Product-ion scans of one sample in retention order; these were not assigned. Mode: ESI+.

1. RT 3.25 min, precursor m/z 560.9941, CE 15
135.1152=55%; 159.0147=57%; 169.1000=57%; 174.9677=70%; 210.1333=94%; 229.8530=51%; 238.0453=67%; 253.0471=57%; 264.1851=96%; 269.8656=76%; 270.1528=96%; 277.1884=49%; 312.2009=82%; 345.1475=61%; 376.6736=100%; 389.1935=76%; 461.1163=61%; 550.9375=80%

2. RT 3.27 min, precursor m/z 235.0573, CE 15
108.9504=38%; 117.0691=50%; 118.0689=91%; 128.9557=41%; 132.9039=64%; 133.9092=100%; 135.0822=51%; 144.0244=52%; 145.0177=39%; 149.9059=86%; 150.0914=41%; 150.0952=89%; 175.0241=62%; 192.8129=58%; 194.9509=53%; 212.9338=41%; 225.7440=42%; 226.0281=42%

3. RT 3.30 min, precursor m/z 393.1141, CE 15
100.9914=18%; 109.9800=13%; 115.0560=32%; 121.0396=14%; 121.9917=14%; 125.0960=83%; 143.1053=14%; 147.9936=27%; 159.1163=16%; 164.0930=15%; 203.1116=100%; 235.1469=15%; 239.0631=22%; 249.8303=15%; 278.0478=18%; 290.1110=15%; 312.8393=17%; 382.9645=75%

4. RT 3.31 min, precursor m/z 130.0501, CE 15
103.0543=97%; 115.0537=61%; 118.0399=100%; 128.0634=76%

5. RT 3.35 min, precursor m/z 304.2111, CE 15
125.0987=25%; 128.9807=16%; 130.0652=44%; 133.9813=20%; 147.9934=22%; 173.0246=19%; 177.0239=16%; 182.0248=17%; 187.0538=16%; 199.0444=20%; 209.8743=17%; 211.8601=21%; 212.2189=20%; 261.9114=17%; 283.1438=19%; 294.8240=17%; 298.0865=17%; 304.2113=100%

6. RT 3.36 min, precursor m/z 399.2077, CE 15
119.0147=17%; 125.0688=41%; 125.0736=37%; 133.9796=11%; 153.0641=14%; 153.0696=19%; 183.0180=16%; 195.0751=100%; 196.0793=17%; 224.1287=15%; 255.0597=12%; 319.7597=13%; 320.7987=27%; 323.0390=15%; 327.9417=17%; 389.7109=17%; 391.8301=13%; 399.2103=53%

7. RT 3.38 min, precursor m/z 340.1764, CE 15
105.0681=56%; 111.0268=46%; 127.0094=84%; 133.9817=65%; 145.1040=53%; 156.1738=35%; 156.9825=44%; 172.8651=60%; 182.0052=35%; 197.0382=47%; 217.0833=70%; 223.0665=84%; 232.0212=100%; 250.8608=42%; 257.0356=42%; 295.1731=70%; 297.2248=63%; 307.0983=37%

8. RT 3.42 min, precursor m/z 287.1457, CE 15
107.0492=15%; 111.8945=26%; 115.0586=14%; 120.0132=24%; 130.0655=16%; 146.0592=13%; 147.0810=18%; 161.0955=15%; 169.9170=19%; 184.0776=54%; 185.0775=13%; 185.1090=15%; 203.0714=20%; 204.0083=14%; 204.9802=13%; 206.8687=13%; 213.0788=28%; 287.1464=100%

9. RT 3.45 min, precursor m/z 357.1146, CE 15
117.0194=51%; 120.9954=47%; 121.0274=100%; 122.9694=57%; 128.0647=67%; 130.9289=53%; 131.0503=49%; 175.1217=47%; 179.9050=75%; 209.0671=59%; 218.0260=51%; 218.8175=47%; 232.8549=75%; 251.7705=47%; 263.0594=63%; 276.0613=61%; 303.1371=63%; 308.8607=49%

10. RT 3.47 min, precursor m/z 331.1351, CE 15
110.9784=33%; 126.9693=32%; 129.1080=39%; 134.1469=30%; 153.1272=43%; 154.1250=35%; 155.1037=100%; 163.0002=31%; 214.1906=42%; 231.8697=30%; 238.8474=66%; 253.1133=31%; 264.2652=53%; 274.0347=39%; 287.0815=44%; 297.9851=50%; 305.7301=75%; 331.1358=39%

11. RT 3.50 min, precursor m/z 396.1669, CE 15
107.0877=6%; 108.0874=5%; 115.0590=25%; 125.0965=100%; 126.0992=16%; 135.0434=7%; 141.0186=7%; 143.1072=34%; 148.0741=7%; 202.1267=7%; 203.1106=75%; 205.1047=6%; 220.1360=12%; 221.1130=7%; 253.9999=5%; 270.9963=5%; 275.8762=9%; 396.1724=6%

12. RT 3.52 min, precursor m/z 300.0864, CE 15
115.0533=85%; 131.0374=47%; 131.0847=77%; 144.0401=41%; 147.0087=32%; 157.0987=42%; 180.0311=44%; 186.0921=80%; 190.0881=39%; 193.0536=47%; 196.1115=33%; 210.0457=35%; 221.0635=33%; 221.0960=32%; 225.8705=32%; 231.1064=36%; 236.9125=100%; 257.9613=50%

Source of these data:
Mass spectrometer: Waters SYNAPT G2-S
